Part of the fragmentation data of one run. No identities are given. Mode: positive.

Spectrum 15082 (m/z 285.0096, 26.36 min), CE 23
Major:
81.9713, 187.0681

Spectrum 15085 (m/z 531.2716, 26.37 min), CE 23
Major:
531.2708
Moderate:
111.1270, 126.1151, 158.8281, 167.1416, 304.7503, 312.9417, 375.2798

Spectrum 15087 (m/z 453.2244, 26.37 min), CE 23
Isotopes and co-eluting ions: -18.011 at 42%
Major:
453.2234
Moderate:
51.9061, 182.9167, 224.9203, 270.8884, 368.2711

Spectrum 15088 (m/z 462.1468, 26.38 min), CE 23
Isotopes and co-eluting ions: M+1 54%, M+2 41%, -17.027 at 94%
Major:
157.9063, 217.8013, 294.2354, 402.6869

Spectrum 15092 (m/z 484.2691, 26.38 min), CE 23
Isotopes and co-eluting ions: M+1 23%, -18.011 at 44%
Major:
83.0372, 84.9938, 308.7555, 389.9373, 484.2743

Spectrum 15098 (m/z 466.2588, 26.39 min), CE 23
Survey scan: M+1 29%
Major:
53.9785, 75.8818, 95.1278, 100.0349, 221.7440, 266.8203, 365.3811

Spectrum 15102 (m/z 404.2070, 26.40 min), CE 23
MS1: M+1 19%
Major:
54.0384, 61.9551, 113.8767, 119.0083, 202.0887

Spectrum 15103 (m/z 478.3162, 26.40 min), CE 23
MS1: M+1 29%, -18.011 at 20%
Major:
57.5666, 84.5259, 126.7877, 194.0189, 240.9703, 246.2542

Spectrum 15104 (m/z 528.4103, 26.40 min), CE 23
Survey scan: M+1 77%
Major:
133.0856, 186.8743, 220.9661, 378.3683, 511.3846

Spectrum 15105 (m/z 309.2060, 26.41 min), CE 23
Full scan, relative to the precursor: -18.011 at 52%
Major:
63.8887, 74.3145, 76.5023, 89.4084, 91.6036, 101.3851, 147.0576

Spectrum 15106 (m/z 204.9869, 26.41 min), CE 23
Major:
204.9868
Moderate:
88.9782, 92.0941, 154.0273

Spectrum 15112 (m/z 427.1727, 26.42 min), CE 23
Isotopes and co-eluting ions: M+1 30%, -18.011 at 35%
Major:
427.1724
Moderate:
109.0722, 110.9379, 196.0613, 205.0123, 271.3228, 403.2639

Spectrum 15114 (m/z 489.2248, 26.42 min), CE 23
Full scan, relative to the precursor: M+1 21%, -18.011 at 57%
Major:
489.2249
Minor:
53.0206, 81.0067, 89.9833, 90.0705, 207.9592, 239.1014, 418.9937

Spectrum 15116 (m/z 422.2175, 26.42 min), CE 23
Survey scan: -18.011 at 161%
Major:
50.2374, 59.4974, 61.9949, 79.7317, 100.2243, 110.9150, 123.4691, 141.3600, 162.5201, 213.5183

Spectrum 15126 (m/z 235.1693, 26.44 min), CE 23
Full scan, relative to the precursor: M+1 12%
Major:
235.1691
Minor:
135.0801

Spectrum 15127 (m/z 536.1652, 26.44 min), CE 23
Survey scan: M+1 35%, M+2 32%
Major:
187.8390, 257.0455, 281.0504, 299.0613, 415.0367
Moderate:
61.0281, 197.8349, 198.0259, 313.9116, 371.1140

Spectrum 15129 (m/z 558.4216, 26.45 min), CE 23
Major:
73.0696, 89.0599, 238.2932, 272.1931, 519.8618

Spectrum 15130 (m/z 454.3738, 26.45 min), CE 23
Major:
56.9814, 62.9509, 72.0318, 88.8861, 146.9766, 306.3701, 351.0584, 405.2822, 412.8527

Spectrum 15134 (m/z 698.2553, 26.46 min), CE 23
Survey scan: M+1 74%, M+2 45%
Major:
87.9484, 183.1208, 216.1991, 221.0844, 239.0952, 284.9869, 295.1037, 297.2951, 306.1653, 382.8399, 444.2087, 525.8621, 657.0870

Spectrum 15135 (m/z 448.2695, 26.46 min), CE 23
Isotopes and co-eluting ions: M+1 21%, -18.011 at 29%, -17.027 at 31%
Major:
84.0112, 93.8867, 139.1845, 188.7855

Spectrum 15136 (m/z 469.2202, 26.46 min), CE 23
Major:
469.2195
Moderate:
203.0712, 243.8209, 313.7323

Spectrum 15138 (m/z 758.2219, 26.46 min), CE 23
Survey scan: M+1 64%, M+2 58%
Major:
281.0513, 299.0616, 355.0697, 359.0288, 415.0366, 429.0887, 503.1070
Moderate:
80.9479, 149.0452, 167.0558, 221.0841, 225.0433, 239.0952, 295.1044, 341.0186, 758.2204
Minor:
83.9881, 734.2955

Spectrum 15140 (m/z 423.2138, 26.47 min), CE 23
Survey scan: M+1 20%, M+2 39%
Major:
423.2140
Moderate:
89.0597
Minor:
176.1555, 307.8974, 417.3749

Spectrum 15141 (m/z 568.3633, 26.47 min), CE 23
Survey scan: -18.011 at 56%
Major:
103.9434, 106.0345, 161.9814, 187.1772

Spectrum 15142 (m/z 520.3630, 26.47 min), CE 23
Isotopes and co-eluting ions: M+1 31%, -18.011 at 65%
Major:
59.1078, 62.4737, 95.4718, 113.7844, 118.7973, 130.4780, 153.3151, 174.2793, 217.3279, 266.3662, 326.9132

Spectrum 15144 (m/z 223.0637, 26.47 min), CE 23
Major:
223.0636
Moderate:
56.0496, 57.9845, 69.0482, 90.0565, 194.9325

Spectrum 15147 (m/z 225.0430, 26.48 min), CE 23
Major:
225.0432
Moderate:
130.1193, 132.1321

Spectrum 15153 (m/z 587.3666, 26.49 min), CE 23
Major:
73.0364, 105.0704, 130.8715, 133.0859, 136.9068, 141.8451, 177.1845, 231.7461, 282.1261, 295.6906

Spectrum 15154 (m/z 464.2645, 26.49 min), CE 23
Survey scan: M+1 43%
Major:
95.0955, 108.0336, 217.7727, 297.0945, 299.0849, 307.7636

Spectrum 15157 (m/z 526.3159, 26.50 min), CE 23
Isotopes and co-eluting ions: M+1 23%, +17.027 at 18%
Major:
88.9783, 119.9575, 252.8714, 281.2834, 289.2655, 327.2009, 350.3244, 441.2277

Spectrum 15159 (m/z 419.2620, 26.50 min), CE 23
Major:
75.1098, 79.8978, 85.9625, 234.1343, 302.7526, 363.1731, 369.6968, 380.2763

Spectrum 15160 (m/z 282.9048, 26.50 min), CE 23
Major:
131.1446, 132.9571

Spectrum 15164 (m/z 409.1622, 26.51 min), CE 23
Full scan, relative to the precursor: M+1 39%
Major:
409.1625
Moderate:
128.9437, 153.9713, 199.8111, 328.3086

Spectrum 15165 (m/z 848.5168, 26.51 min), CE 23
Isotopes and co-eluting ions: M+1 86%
Major:
105.0703, 133.0863, 221.1383, 428.5166, 632.9376

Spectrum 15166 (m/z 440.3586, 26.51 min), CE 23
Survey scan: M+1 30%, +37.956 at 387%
Major:
53.0097, 60.0316, 89.0596, 222.0122, 356.4294, 412.7963, 423.3339

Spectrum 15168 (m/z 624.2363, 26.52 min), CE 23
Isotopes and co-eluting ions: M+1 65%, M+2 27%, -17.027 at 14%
Major:
88.9782, 132.0526, 141.8136, 188.9500, 221.0844, 295.1029, 303.9550, 304.1221, 376.6814, 455.7959, 556.9207

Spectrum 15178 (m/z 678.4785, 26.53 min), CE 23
Major:
88.9941, 133.0871, 148.0708, 286.2105, 394.3482, 557.9623

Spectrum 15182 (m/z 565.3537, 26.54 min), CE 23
Major:
130.8755, 187.2367, 188.9608

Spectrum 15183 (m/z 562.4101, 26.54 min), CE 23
Major:
64.0919, 64.0943, 81.9308, 145.1208, 322.8389, 323.7913, 327.8600, 365.9290, 446.6586, 461.0458

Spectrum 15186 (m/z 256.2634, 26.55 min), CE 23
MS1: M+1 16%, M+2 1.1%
Major:
256.2634

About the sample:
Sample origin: Homo sapiens
Mass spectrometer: Thermo Orbitrap Exploris 240
Preparation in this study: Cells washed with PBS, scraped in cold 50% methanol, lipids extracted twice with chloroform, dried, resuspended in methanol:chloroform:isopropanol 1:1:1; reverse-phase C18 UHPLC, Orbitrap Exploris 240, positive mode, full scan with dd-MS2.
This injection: treatment: mock infection; material: cultured fibroblast cells; strain: HFF-hTERT fibroblasts; time: 48 hours post infection; infection status: Uninfected
Dataset: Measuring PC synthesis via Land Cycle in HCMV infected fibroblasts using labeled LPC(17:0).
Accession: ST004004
